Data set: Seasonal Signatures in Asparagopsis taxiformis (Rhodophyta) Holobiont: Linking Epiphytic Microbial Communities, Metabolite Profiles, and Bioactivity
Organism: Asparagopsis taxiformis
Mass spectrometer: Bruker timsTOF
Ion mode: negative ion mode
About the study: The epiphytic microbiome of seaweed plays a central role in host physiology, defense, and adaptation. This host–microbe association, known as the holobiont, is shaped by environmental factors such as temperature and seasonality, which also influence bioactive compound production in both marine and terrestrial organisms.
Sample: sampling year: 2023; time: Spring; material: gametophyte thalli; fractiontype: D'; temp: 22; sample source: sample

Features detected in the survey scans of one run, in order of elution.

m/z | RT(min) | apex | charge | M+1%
510.2639 | 10.99 | 2.3e3 | - | -
297.2444 | 10.99 | 2.1e3 | - | -
732.4406 | 10.99 | 2.0e3 | - | -
302.9885 | 10.99 | 1.9e3 | - | -
538.3963 | 10.99 | 1.8e3 | - | -
562.4409 | 10.99 | 1.7e3 | - | -
236.1063 | 10.99 | 1.7e3 | - | -
724.6462 | 10.99 | 1.6e3 | - | -
228.8336 | 10.99 | 1.5e3 | - | -
311.1694 | 10.99 | 1.2e3 | - | -
514.3620 | 11.02 | 2.5e3 | - | -
383.1756 | 11.02 | 2.5e3 | - | -
455.2723 | 11.02 | 2.1e3 | - | -
665.4916 | 11.02 | 2.0e3 | - | -
363.1856 | 11.02 | 1.8e3 | - | -
365.2191 | 11.02 | 1.7e3 | - | -
103.0038 | 11.02 | 1.5e3 | - | -
664.6262 | 11.02 | 1.4e3 | - | -
569.2851 | 11.02 | 1.3e3 | - | -
466.0346 | 11.05 | 2.8e3 | - | -
977.7671 | 11.05 | 2.7e3 | - | -
657.4600 | 11.05 | 2.7e3 | - | -
170.8454 | 11.05 | 2.6e3 | - | -
821.5455 | 11.05 | 2.5e3 | 1 | 62
935.4175 | 11.05 | 2.4e3 | - | -
695.4473 | 11.05 | 2.4e3 | - | -
601.3552 | 11.05 | 2.0e3 | - | -
536.3832 | 11.05 | 1.9e3 | - | -
725.4559 | 11.05 | 1.8e3 | - | -
237.0990 | 11.05 | 1.8e3 | - | -
949.4314 | 11.05 | 1.7e3 | - | -
680.4526 | 11.05 | 1.5e3 | - | -
764.5797 | 11.05 | 1.4e3 | - | -
641.4596 | 11.05 | 1.4e3 | - | -
715.4233 | 11.05 | 1.3e3 | - | -
425.1861 | 11.05 | 1.2e3 | - | -
174.8415 | 11.08 | 2.6e3 | - | -
639.2921 | 11.08 | 2.3e3 | - | -
724.6111 | 11.08 | 2.2e3 | - | -
710.6314 | 11.08 | 2.1e3 | - | -
745.4087 | 11.08 | 2.0e3 | - | -
615.3646 | 11.08 | 2.0e3 | - | -
660.2891 | 11.08 | 2.0e3 | - | -
738.6261 | 11.08 | 1.9e3 | - | -
487.2697 | 11.08 | 1.9e3 | - | -
747.5451 | 11.08 | 1.7e3 | 1 | 74
791.4011 | 11.08 | 1.7e3 | - | -
115.0404 | 11.08 | 1.6e3 | - | -
618.2824 | 11.08 | 1.6e3 | - | -
799.5574 | 11.08 | 1.5e3 | - | -
718.9604 | 11.08 | 1.5e3 | - | -
719.8858 | 11.08 | 1.4e3 | - | -
610.5436 | 11.08 | 1.1e3 | - | -
585.3615 | 11.11 | 2.7e3 | - | -
709.4079 | 11.11 | 2.5e3 | - | -
720.6034 | 11.11 | 2.3e3 | - | -
682.5512 | 11.11 | 2.1e3 | - | -
720.5548 | 11.11 | 2.0e3 | - | -
702.3088 | 11.11 | 1.9e3 | - | -
171.1032 | 11.11 | 1.9e3 | - | -
719.0421 | 11.11 | 1.7e3 | - | -
705.0102 | 11.11 | 1.7e3 | - | -
704.8080 | 11.11 | 1.6e3 | - | -
704.9327 | 11.11 | 1.6e3 | - | -
704.8414 | 11.11 | 1.6e3 | 3 | 98
719.4515 | 11.11 | 1.6e3 | - | -
814.4623 | 11.11 | 1.5e3 | - | -
705.7086 | 11.11 | 1.5e3 | - | -
724.5010 | 11.11 | 1.5e3 | - | -
658.3376 | 11.11 | 1.5e3 | - | -
798.5580 | 11.11 | 1.4e3 | - | -
294.1803 | 11.11 | 1.4e3 | - | -
514.2744 | 11.11 | 1.3e3 | - | -
708.5837 | 11.11 | 1.3e3 | - | -
144.9652 | 11.14 | 2.1e3 | - | -
714.6252 | 11.14 | 2.1e3 | - | -
705.8122 | 11.14 | 1.7e3 | - | -
719.7419 | 11.14 | 1.6e3 | - | -
659.3799 | 11.14 | 1.3e3 | - | -
595.4546 | 11.14 | 1.2e3 | - | -
679.3987 | 11.17 | 2.3e3 | - | -
692.5805 | 11.17 | 2.0e3 | - | -
760.5465 | 11.17 | 1.9e3 | - | -
591.4320 | 11.17 | 1.6e3 | - | -
824.4915 | 11.17 | 1.5e3 | - | -
757.4238 | 11.17 | 1.2e3 | - | -
569.2240 | 11.20 | 1.1e3 | - | -
529.4640 | 11.22 | 2.7e3 | - | -
497.3648 | 11.22 | 2.4e3 | - | -
254.9872 | 11.27 | 2.5e3 | - | -
411.3862 | 11.27 | 2.1e3 | - | -
583.4739 | 11.27 | 1.8e3 | - | -
743.6184 | 11.28 | 1.4e3 | - | -
853.3673 | 11.37 | 2.0e3 | - | -
102.9571 | 11.37 | 1.4e3 | - | -
708.2531 | 11.40 | 2.1e3 | - | -
703.3022 | 11.42 | 2.2e3 | - | -
405.0373 | 11.42 | 2.0e3 | - | -
332.2967 | 11.44 | 1.8e3 | - | -
305.0044 | 11.46 | 1.5e3 | - | -
